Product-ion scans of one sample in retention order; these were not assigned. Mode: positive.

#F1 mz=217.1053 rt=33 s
pico 217.105 intens. 1.00
pico 120.076 intens. 0.15
pico 170.918 intens. 0.14
pico 135.944 intens. 0.10
pico 107.952 intens. 0.09
pico 184.989 intens. 0.09
pico 111.963 intens. 0.08
pico 111.058 intens. 0.08
pico 170.068 intens. 0.08
pico 110.995 intens. 0.07
pico 156.905 intens. 0.07
pico 117.076 intens. 0.07
pico 165.002 intens. 0.07
pico 168.921 intens. 0.07
pico 169.058 intens. 0.07
pico 98.949 intens. 0.07
pico 142.098 intens. 0.07
pico 118.970 intens. 0.07
pico 123.965 intens. 0.07
pico 171.150 intens. 0.07
pico 182.980 intens. 0.07
pico 188.122 intens. 0.07
pico 109.952 intens. 0.07
pico 133.928 intens. 0.07
pico 138.941 intens. 0.07
pico 144.953 intens. 0.07
pico 193.921 intens. 0.07
pico 161.980 intens. 0.06
pico 124.071 intens. 0.06
pico 144.103 intens. 0.06
pico 113.103 intens. 0.06
pico 132.099 intens. 0.06
pico 173.127 intens. 0.06
pico 136.053 intens. 0.06
pico 174.960 intens. 0.06
pico 150.966 intens. 0.06

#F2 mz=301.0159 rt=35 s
pico 186.090 intens. 1.00
pico 221.058 intens. 0.50
pico 185.082 intens. 0.46
pico 108.068 intens. 0.26
pico 223.057 intens. 0.23
pico 107.060 intens. 0.13
pico 204.033 intens. 0.10
pico 187.091 intens. 0.09
pico 219.042 intens. 0.09
pico 169.062 intens. 0.08
pico 222.062 intens. 0.07
pico 220.048 intens. 0.05
pico 206.029 intens. 0.04
pico 168.056 intens. 0.04
pico 170.070 intens. 0.03

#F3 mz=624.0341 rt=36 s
pico 622.029 intens. 1.00
pico 540.004 intens. 0.14
pico 477.988 intens. 0.05
pico 558.016 intens. 0.05
pico 475.992 intens. 0.04
pico 393.969 intens. 0.03

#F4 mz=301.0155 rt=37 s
pico 186.090 intens. 1.00
pico 221.059 intens. 0.56
pico 185.082 intens. 0.50
pico 108.068 intens. 0.27
pico 223.057 intens. 0.18
pico 204.031 intens. 0.14
pico 187.093 intens. 0.13
pico 107.060 intens. 0.10
pico 219.044 intens. 0.08
pico 222.062 intens. 0.07
pico 169.063 intens. 0.06
pico 170.071 intens. 0.05
pico 206.030 intens. 0.04
pico 159.079 intens. 0.04
pico 158.070 intens. 0.04
pico 171.073 intens. 0.04

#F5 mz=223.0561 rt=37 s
pico 186.089 intens. 1.00
pico 108.067 intens. 0.81
pico 185.082 intens. 0.66
pico 107.059 intens. 0.44
pico 221.061 intens. 0.38
pico 169.061 intens. 0.24
pico 223.054 intens. 0.17
pico 187.091 intens. 0.16
pico 103.052 intens. 0.14
pico 138.969 intens. 0.13
pico 110.069 intens. 0.12
pico 134.066 intens. 0.11
pico 168.054 intens. 0.11
pico 170.069 intens. 0.10
pico 171.072 intens. 0.10
pico 198.944 intens. 0.09
pico 118.056 intens. 0.09
pico 97.971 intens. 0.09
pico 118.919 intens. 0.08
pico 170.921 intens. 0.08
pico 166.014 intens. 0.08
pico 136.060 intens. 0.08
pico 157.084 intens. 0.08
pico 188.093 intens. 0.08
pico 98.026 intens. 0.07
pico 161.012 intens. 0.07
pico 201.162 intens. 0.07
pico 118.041 intens. 0.07
pico 152.033 intens. 0.07
pico 159.081 intens. 0.07
pico 188.048 intens. 0.07
pico 72.999 intens. 0.07
pico 112.074 intens. 0.07
pico 116.971 intens. 0.07
pico 146.978 intens. 0.07
pico 201.867 intens. 0.07

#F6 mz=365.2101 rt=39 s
pico 152.056 intens. 1.00
pico 147.111 intens. 0.72
pico 157.099 intens. 0.63
pico 185.164 intens. 0.54
pico 262.142 intens. 0.50
pico 141.104 intens. 0.49
pico 185.093 intens. 0.46
pico 129.102 intens. 0.37
pico 244.129 intens. 0.36
pico 333.177 intens. 0.35
pico 284.124 intens. 0.33
pico 167.083 intens. 0.31
pico 213.164 intens. 0.25
pico 169.098 intens. 0.22
pico 130.088 intens. 0.20
pico 139.084 intens. 0.20
pico 334.176 intens. 0.20
pico 130.106 intens. 0.19
pico 264.136 intens. 0.19
pico 187.070 intens. 0.19
pico 285.122 intens. 0.18
pico 226.116 intens. 0.18
pico 208.102 intens. 0.16
pico 141.065 intens. 0.14
pico 164.068 intens. 0.14
pico 153.062 intens. 0.14
pico 199.112 intens. 0.14
pico 216.127 intens. 0.14
pico 214.089 intens. 0.14
pico 131.100 intens. 0.13
pico 209.095 intens. 0.12
pico 186.089 intens. 0.12
pico 227.042 intens. 0.12
pico 297.156 intens. 0.12
pico 110.080 intens. 0.11
pico 135.030 intens. 0.11

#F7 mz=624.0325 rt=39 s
pico 622.030 intens. 1.00
pico 540.005 intens. 0.12
pico 477.988 intens. 0.05
pico 558.015 intens. 0.05
pico 475.991 intens. 0.03

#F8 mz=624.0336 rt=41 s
pico 622.029 intens. 1.00
pico 540.005 intens. 0.11
pico 477.988 intens. 0.05
pico 558.015 intens. 0.04
pico 475.993 intens. 0.03
pico 393.970 intens. 0.03
pico 455.988 intens. 0.03

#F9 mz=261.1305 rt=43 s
pico 261.130 intens. 1.00
pico 136.061 intens. 0.12
pico 154.944 intens. 0.12
pico 255.970 intens. 0.09
pico 162.078 intens. 0.08
pico 221.062 intens. 0.08
pico 250.874 intens. 0.08
pico 217.201 intens. 0.07
pico 135.051 intens. 0.07
pico 109.033 intens. 0.07
pico 241.001 intens. 0.06
pico 178.074 intens. 0.06
pico 238.056 intens. 0.06
pico 144.019 intens. 0.06
pico 166.007 intens. 0.06
pico 219.036 intens. 0.06
pico 140.923 intens. 0.06
pico 234.010 intens. 0.06
pico 110.069 intens. 0.06
pico 118.944 intens. 0.06
pico 196.950 intens. 0.06
pico 186.087 intens. 0.06
pico 234.893 intens. 0.06
pico 184.089 intens. 0.06
pico 231.173 intens. 0.06
pico 158.966 intens. 0.05
pico 214.969 intens. 0.05
pico 121.084 intens. 0.05
pico 134.887 intens. 0.05
pico 102.010 intens. 0.05
pico 121.972 intens. 0.05
pico 148.062 intens. 0.05
pico 174.899 intens. 0.05
pico 147.050 intens. 0.05
pico 152.904 intens. 0.05
pico 226.886 intens. 0.05

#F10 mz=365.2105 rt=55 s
pico 185.163 intens. 1.00
pico 262.140 intens. 1.00
pico 157.097 intens. 0.93
pico 147.111 intens. 0.82
pico 141.102 intens. 0.76
pico 185.091 intens. 0.61
pico 129.101 intens. 0.54
pico 284.124 intens. 0.51
pico 238.116 intens. 0.51
pico 130.086 intens. 0.44
pico 212.135 intens. 0.44
pico 169.098 intens. 0.41
pico 333.177 intens. 0.41
pico 152.056 intens. 0.38
pico 256.129 intens. 0.26
pico 167.081 intens. 0.26
pico 334.181 intens. 0.25
pico 245.114 intens. 0.24
pico 263.142 intens. 0.22
pico 244.125 intens. 0.22
pico 139.079 intens. 0.21
pico 315.169 intens. 0.21
pico 186.091 intens. 0.18
pico 213.161 intens. 0.18
pico 302.137 intens. 0.16
pico 226.119 intens. 0.16
pico 210.123 intens. 0.16
pico 343.161 intens. 0.15
pico 131.088 intens. 0.15
pico 301.156 intens. 0.15
pico 141.067 intens. 0.13
pico 159.074 intens. 0.13
pico 127.084 intens. 0.12
pico 142.105 intens. 0.12
pico 115.084 intens. 0.12
pico 173.131 intens. 0.11

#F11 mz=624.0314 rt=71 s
pico 622.028 intens. 1.00
pico 540.005 intens. 0.13
pico 477.988 intens. 0.05
pico 558.015 intens. 0.04

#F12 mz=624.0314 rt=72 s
pico 622.029 intens. 1.00
pico 540.005 intens. 0.11
pico 477.988 intens. 0.05
pico 558.013 intens. 0.03
pico 475.992 intens. 0.03

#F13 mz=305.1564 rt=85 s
pico 305.156 intens. 1.00
pico 144.012 intens. 0.11
pico 116.025 intens. 0.10
pico 131.050 intens. 0.08
pico 231.046 intens. 0.08
pico 165.139 intens. 0.07
pico 235.017 intens. 0.07
pico 177.030 intens. 0.07
pico 243.045 intens. 0.05
pico 183.154 intens. 0.05
pico 185.038 intens. 0.05
pico 179.045 intens. 0.05
pico 232.053 intens. 0.05
pico 280.028 intens. 0.05
pico 172.873 intens. 0.05
pico 277.168 intens. 0.04
pico 277.118 intens. 0.04
pico 146.061 intens. 0.04
pico 129.107 intens. 0.04
pico 173.103 intens. 0.04
pico 49.035 intens. 0.04
pico 112.038 intens. 0.04
pico 216.966 intens. 0.04
pico 221.881 intens. 0.04
pico 222.960 intens. 0.04
pico 244.842 intens. 0.04
pico 148.958 intens. 0.04
pico 162.020 intens. 0.04
pico 222.927 intens. 0.04
pico 253.881 intens. 0.04
pico 203.186 intens. 0.04
pico 254.075 intens. 0.04
pico 278.221 intens. 0.04
pico 236.171 intens. 0.04
pico 256.933 intens. 0.04
pico 216.902 intens. 0.04

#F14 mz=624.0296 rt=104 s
pico 622.028 intens. 1.00
pico 540.005 intens. 0.10
pico 477.987 intens. 0.04
pico 558.013 intens. 0.04

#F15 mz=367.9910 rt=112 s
pico 233.067 intens. 1.00
pico 321.119 intens. 0.86
pico 207.053 intens. 0.43
pico 277.101 intens. 0.39
pico 251.078 intens. 0.37
pico 322.126 intens. 0.32
pico 189.044 intens. 0.31
pico 145.016 intens. 0.26
pico 278.089 intens. 0.21
pico 234.071 intens. 0.16
pico 259.086 intens. 0.15
pico 208.051 intens. 0.13
pico 163.025 intens. 0.11
pico 170.950 intens. 0.11
pico 185.158 intens. 0.11
pico 277.168 intens. 0.11
pico 303.069 intens. 0.10
pico 303.166 intens. 0.10
pico 325.201 intens. 0.10
pico 190.838 intens. 0.10
pico 237.082 intens. 0.10
pico 241.949 intens. 0.10
pico 181.000 intens. 0.10
pico 291.044 intens. 0.10
pico 301.027 intens. 0.10
pico 307.155 intens. 0.10
pico 261.858 intens. 0.09
pico 110.844 intens. 0.09
pico 188.972 intens. 0.09
pico 236.064 intens. 0.09
pico 236.999 intens. 0.09
pico 285.101 intens. 0.09
pico 319.192 intens. 0.09
pico 255.074 intens. 0.09
pico 279.112 intens. 0.09
pico 283.076 intens. 0.09

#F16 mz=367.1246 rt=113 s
pico 321.122 intens. 1.00
pico 189.043 intens. 0.77
pico 277.096 intens. 0.70
pico 233.067 intens. 0.59
pico 251.079 intens. 0.53
pico 145.015 intens. 0.51
pico 207.053 intens. 0.37
pico 322.125 intens. 0.31
pico 100.992 intens. 0.26
pico 163.027 intens. 0.25
pico 259.093 intens. 0.19
pico 234.074 intens. 0.19
pico 215.061 intens. 0.18
pico 187.005 intens. 0.16
pico 138.987 intens. 0.15
pico 158.099 intens. 0.15
pico 278.094 intens. 0.14
pico 327.125 intens. 0.13
pico 206.885 intens. 0.13
pico 295.931 intens. 0.13
pico 142.957 intens. 0.12
pico 223.046 intens. 0.12
pico 285.284 intens. 0.12
pico 321.212 intens. 0.12
pico 234.226 intens. 0.12
pico 185.161 intens. 0.12
pico 242.054 intens. 0.12
pico 119.000 intens. 0.11
pico 253.103 intens. 0.11
pico 289.885 intens. 0.11
pico 164.038 intens. 0.11
pico 220.955 intens. 0.11
pico 166.091 intens. 0.11
pico 210.097 intens. 0.11
pico 107.086 intens. 0.11
pico 187.160 intens. 0.11

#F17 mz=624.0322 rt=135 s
pico 622.029 intens. 1.00
pico 540.004 intens. 0.11
pico 477.986 intens. 0.05
pico 558.015 intens. 0.04

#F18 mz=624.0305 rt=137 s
pico 622.029 intens. 1.00
pico 540.004 intens. 0.11
pico 477.988 intens. 0.05
pico 558.015 intens. 0.04
pico 393.970 intens. 0.04

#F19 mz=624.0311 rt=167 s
pico 622.029 intens. 1.00
pico 540.005 intens. 0.11
pico 477.988 intens. 0.05
pico 558.015 intens. 0.04
pico 393.970 intens. 0.03

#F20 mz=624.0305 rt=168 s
pico 622.028 intens. 1.00
pico 540.004 intens. 0.12
pico 477.986 intens. 0.05
pico 558.014 intens. 0.04
pico 475.992 intens. 0.03
pico 393.969 intens. 0.03

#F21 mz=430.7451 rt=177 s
pico 169.134 intens. 1.00
pico 136.074 intens. 0.43
pico 147.112 intens. 0.33
pico 197.130 intens. 0.32
pico 129.100 intens. 0.31
pico 155.080 intens. 0.28
pico 318.151 intens. 0.25
pico 248.160 intens. 0.24
pico 127.089 intens. 0.18
pico 290.141 intens. 0.18
pico 183.112 intens. 0.17
pico 265.118 intens. 0.17
pico 230.147 intens. 0.16
pico 187.150 intens. 0.15
pico 221.091 intens. 0.14
pico 256.128 intens. 0.14
pico 347.185 intens. 0.13
pico 181.108 intens. 0.13
pico 391.038 intens. 0.13
pico 156.039 intens. 0.13
pico 236.862 intens. 0.13
pico 329.170 intens. 0.13
pico 85.979 intens. 0.13
pico 131.929 intens. 0.13
pico 396.355 intens. 0.13
pico 171.124 intens. 0.13
pico 217.069 intens. 0.13
pico 377.104 intens. 0.13
pico 395.360 intens. 0.13
pico 121.043 intens. 0.12
pico 137.068 intens. 0.12
pico 177.128 intens. 0.12
pico 318.082 intens. 0.12
pico 155.112 intens. 0.12
pico 223.025 intens. 0.12
pico 304.021 intens. 0.12

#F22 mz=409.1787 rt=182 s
pico 409.182 intens. 1.00
pico 129.098 intens. 0.26
pico 197.130 intens. 0.22
pico 113.961 intens. 0.20
pico 341.241 intens. 0.17
pico 389.040 intens. 0.15
pico 342.237 intens. 0.14
pico 186.883 intens. 0.13
pico 199.102 intens. 0.13
pico 281.987 intens. 0.12
pico 133.055 intens. 0.12
pico 172.949 intens. 0.12
pico 211.150 intens. 0.12
pico 254.107 intens. 0.12
pico 193.130 intens. 0.12
pico 162.075 intens. 0.12
pico 169.130 intens. 0.12
pico 176.127 intens. 0.12
pico 332.192 intens. 0.12
pico 363.228 intens. 0.12
pico 133.967 intens. 0.11
pico 251.083 intens. 0.11
pico 212.058 intens. 0.11
pico 212.139 intens. 0.11
pico 275.278 intens. 0.11
pico 207.060 intens. 0.11
pico 244.152 intens. 0.11
pico 145.023 intens. 0.11
pico 186.115 intens. 0.11
pico 194.009 intens. 0.11
pico 265.140 intens. 0.11
pico 272.128 intens. 0.11
pico 274.932 intens. 0.11
pico 297.225 intens. 0.11
pico 315.771 intens. 0.11
pico 386.234 intens. 0.11

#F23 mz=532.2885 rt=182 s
pico 532.289 intens. 1.00
pico 229.129 intens. 0.40
pico 175.118 intens. 0.27
pico 342.213 intens. 0.25
pico 158.091 intens. 0.20
pico 358.177 intens. 0.14
pico 287.141 intens. 0.13
pico 246.155 intens. 0.12
pico 146.061 intens. 0.09
pico 112.088 intens. 0.09
pico 114.066 intens. 0.08
pico 230.129 intens. 0.07
pico 217.127 intens. 0.07
pico 136.078 intens. 0.07
pico 176.120 intens. 0.07
pico 403.243 intens. 0.07
pico 515.200 intens. 0.07
pico 212.111 intens. 0.06
pico 499.123 intens. 0.06
pico 184.108 intens. 0.06
pico 159.094 intens. 0.06
pico 490.272 intens. 0.06
pico 252.797 intens. 0.06
pico 297.150 intens. 0.06
pico 350.185 intens. 0.06
pico 269.159 intens. 0.06
pico 148.079 intens. 0.05
pico 185.998 intens. 0.05
pico 204.139 intens. 0.05
pico 210.120 intens. 0.05
pico 343.225 intens. 0.05
pico 106.048 intens. 0.05
pico 229.161 intens. 0.05
pico 412.019 intens. 0.05
pico 420.752 intens. 0.05
pico 472.263 intens. 0.05

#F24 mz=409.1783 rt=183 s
pico 409.182 intens. 1.00
pico 254.164 intens. 0.15
pico 359.258 intens. 0.13
pico 277.087 intens. 0.12
pico 251.077 intens. 0.11
pico 129.104 intens. 0.11
pico 233.069 intens. 0.10
pico 171.082 intens. 0.10
pico 183.152 intens. 0.09
pico 341.240 intens. 0.09
pico 297.126 intens. 0.09
pico 197.033 intens. 0.08
pico 159.061 intens. 0.08
pico 169.134 intens. 0.08
pico 278.812 intens. 0.08
pico 113.976 intens. 0.07
pico 145.025 intens. 0.07
pico 245.047 intens. 0.07
pico 162.018 intens. 0.07
pico 406.823 intens. 0.07
pico 281.280 intens. 0.07
pico 205.085 intens. 0.07
pico 132.973 intens. 0.07
pico 343.153 intens. 0.07
pico 129.947 intens. 0.07
pico 193.061 intens. 0.07
pico 239.082 intens. 0.07
pico 133.972 intens. 0.07
pico 327.168 intens. 0.07
pico 155.094 intens. 0.06
pico 118.926 intens. 0.06
pico 190.122 intens. 0.06
pico 223.073 intens. 0.06
pico 251.115 intens. 0.06
pico 381.265 intens. 0.06
pico 292.056 intens. 0.06

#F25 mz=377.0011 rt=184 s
pico 313.204 intens. 1.00
pico 333.219 intens. 0.80
pico 313.114 intens. 0.69
pico 332.852 intens. 0.69
pico 132.076 intens. 0.63
pico 157.027 intens. 0.63
pico 253.103 intens. 0.62
pico 101.120 intens. 0.59
pico 176.124 intens. 0.59
pico 211.954 intens. 0.58
pico 248.106 intens. 0.58
pico 158.088 intens. 0.57
pico 245.060 intens. 0.57
pico 347.175 intens. 0.57
pico 126.972 intens. 0.56
pico 151.094 intens. 0.56
pico 151.147 intens. 0.56
pico 200.064 intens. 0.56
pico 213.131 intens. 0.56
pico 275.021 intens. 0.56
pico 111.116 intens. 0.54
pico 127.083 intens. 0.54
pico 331.837 intens. 0.54
pico 191.018 intens. 0.51
pico 191.971 intens. 0.51
pico 247.938 intens. 0.51
pico 331.218 intens. 0.51
pico 138.089 intens. 0.50
pico 193.034 intens. 0.50
pico 159.096 intens. 0.50
pico 241.893 intens. 0.50
pico 289.181 intens. 0.50
pico 129.116 intens. 0.49
pico 201.128 intens. 0.49
pico 280.221 intens. 0.49
pico 298.055 intens. 0.49

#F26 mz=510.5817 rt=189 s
pico 136.074 intens. 1.00
pico 175.119 intens. 0.81
pico 110.069 intens. 0.67
pico 488.276 intens. 0.59
pico 201.085 intens. 0.46
pico 417.247 intens. 0.43
pico 304.158 intens. 0.41
pico 258.109 intens. 0.39
pico 266.123 intens. 0.38
pico 337.195 intens. 0.37
pico 102.053 intens. 0.36
pico 248.110 intens. 0.35
pico 365.194 intens. 0.30
pico 209.104 intens. 0.30
pico 215.138 intens. 0.27
pico 493.237 intens. 0.24
pico 181.108 intens. 0.24
pico 91.053 intens. 0.22
pico 408.228 intens. 0.22
pico 155.084 intens. 0.22
pico 243.130 intens. 0.22
pico 185.128 intens. 0.21
pico 437.229 intens. 0.21
pico 287.137 intens. 0.20
pico 227.102 intens. 0.20
pico 158.089 intens. 0.20
pico 157.132 intens. 0.19
pico 173.093 intens. 0.19
pico 436.227 intens. 0.19
pico 157.096 intens. 0.19
pico 269.124 intens. 0.18
pico 395.173 intens. 0.18
pico 187.072 intens. 0.16
pico 400.219 intens. 0.16
pico 183.112 intens. 0.15
pico 470.232 intens. 0.15

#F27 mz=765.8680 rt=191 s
pico 765.872 intens. 1.00
pico 209.102 intens. 0.87
pico 110.071 intens. 0.80
pico 436.231 intens. 0.78
pico 365.192 intens. 0.61
pico 337.199 intens. 0.60
pico 651.805 intens. 0.42
pico 175.118 intens. 0.35
pico 157.093 intens. 0.33
pico 437.241 intens. 0.32
pico 136.077 intens. 0.31
pico 408.229 intens. 0.28
pico 715.812 intens. 0.28
pico 181.106 intens. 0.28
pico 652.310 intens. 0.28
pico 266.124 intens. 0.27
pico 622.293 intens. 0.26
pico 138.064 intens. 0.25
pico 695.968 intens. 0.25
pico 652.808 intens. 0.25
pico 417.254 intens. 0.24
pico 493.241 intens. 0.23
pico 746.374 intens. 0.23
pico 280.148 intens. 0.21
pico 200.143 intens. 0.20
pico 739.956 intens. 0.20
pico 745.376 intens. 0.20
pico 111.073 intens. 0.19
pico 294.120 intens. 0.19
pico 314.177 intens. 0.19
pico 338.195 intens. 0.19
pico 488.282 intens. 0.18
pico 287.140 intens. 0.18
pico 617.319 intens. 0.18
pico 687.841 intens. 0.18
pico 304.164 intens. 0.17

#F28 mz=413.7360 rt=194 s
pico 184.072 intens. 1.00
pico 242.110 intens. 0.32
pico 155.081 intens. 0.31
pico 129.100 intens. 0.29
pico 173.134 intens. 0.28
pico 175.152 intens. 0.23
pico 199.103 intens. 0.22
pico 227.105 intens. 0.20
pico 201.163 intens. 0.19
pico 120.087 intens. 0.18
pico 224.104 intens. 0.17
pico 242.190 intens. 0.16
pico 181.095 intens. 0.16
pico 121.100 intens. 0.16
pico 119.091 intens. 0.14
pico 314.011 intens. 0.14
pico 235.158 intens. 0.14
pico 391.261 intens. 0.14
pico 112.091 intens. 0.13
pico 105.072 intens. 0.13
pico 224.187 intens. 0.13
pico 303.166 intens. 0.13
pico 201.125 intens. 0.13
pico 165.109 intens. 0.13
pico 327.190 intens. 0.13
pico 243.111 intens. 0.12
pico 172.061 intens. 0.12
pico 188.018 intens. 0.12
pico 311.199 intens. 0.12
pico 357.247 intens. 0.12
pico 117.067 intens. 0.12
pico 183.152 intens. 0.12
pico 292.161 intens. 0.12
pico 102.949 intens. 0.12
pico 227.063 intens. 0.12
pico 337.190 intens. 0.12

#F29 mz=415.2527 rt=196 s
pico 133.086 intens. 1.00
pico 136.073 intens. 0.51
pico 184.071 intens. 0.50
pico 177.111 intens. 0.39
pico 155.081 intens. 0.29
pico 242.111 intens. 0.18
pico 227.167 intens. 0.18
pico 224.102 intens. 0.17
pico 248.164 intens. 0.15
pico 147.118 intens. 0.14
pico 227.105 intens. 0.14
pico 246.175 intens. 0.14
pico 129.101 intens. 0.12
pico 230.145 intens. 0.12
pico 169.132 intens. 0.12
pico 209.105 intens. 0.12
pico 175.090 intens. 0.11
pico 163.140 intens. 0.11
pico 199.108 intens. 0.11
pico 318.150 intens. 0.10
pico 151.123 intens. 0.10
pico 125.006 intens. 0.10
pico 107.047 intens. 0.09
pico 167.086 intens. 0.09
pico 196.109 intens. 0.09
pico 203.081 intens. 0.09
pico 89.062 intens. 0.09
pico 148.117 intens. 0.09
pico 155.117 intens. 0.09
pico 255.064 intens. 0.09
pico 158.910 intens. 0.09
pico 141.109 intens. 0.09
pico 300.693 intens. 0.09
pico 176.076 intens. 0.09
pico 185.075 intens. 0.09
pico 292.681 intens. 0.09

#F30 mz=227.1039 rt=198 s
pico 161.063 intens. 1.00
pico 145.017 intens. 0.99
pico 189.042 intens. 0.93
pico 163.026 intens. 0.61
pico 207.055 intens. 0.60
pico 205.087 intens. 0.45
pico 183.078 intens. 0.37
pico 139.050 intens. 0.37
pico 181.040 intens. 0.26
pico 100.990 intens. 0.24
pico 143.001 intens. 0.21
pico 148.057 intens. 0.17
pico 170.958 intens. 0.17
pico 146.017 intens. 0.17
pico 161.013 intens. 0.14
pico 184.926 intens. 0.12
pico 209.059 intens. 0.12
pico 139.024 intens. 0.11
pico 120.041 intens. 0.11
pico 152.057 intens. 0.11
pico 115.008 intens. 0.11
pico 160.952 intens. 0.11
pico 174.072 intens. 0.11
pico 113.035 intens. 0.11
pico 117.038 intens. 0.11
pico 138.962 intens. 0.11
pico 174.983 intens. 0.11
pico 134.059 intens. 0.10
pico 126.045 intens. 0.10
pico 138.040 intens. 0.10
pico 186.924 intens. 0.10
pico 193.039 intens. 0.10
pico 119.043 intens. 0.10
pico 151.896 intens. 0.10
pico 145.044 intens. 0.10
pico 107.981 intens. 0.09

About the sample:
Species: Homo sapiens
Instrument: maXis
Study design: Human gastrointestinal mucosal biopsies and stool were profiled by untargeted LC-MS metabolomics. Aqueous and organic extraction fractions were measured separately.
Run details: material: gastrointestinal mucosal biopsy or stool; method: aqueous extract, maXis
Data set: Human dataset
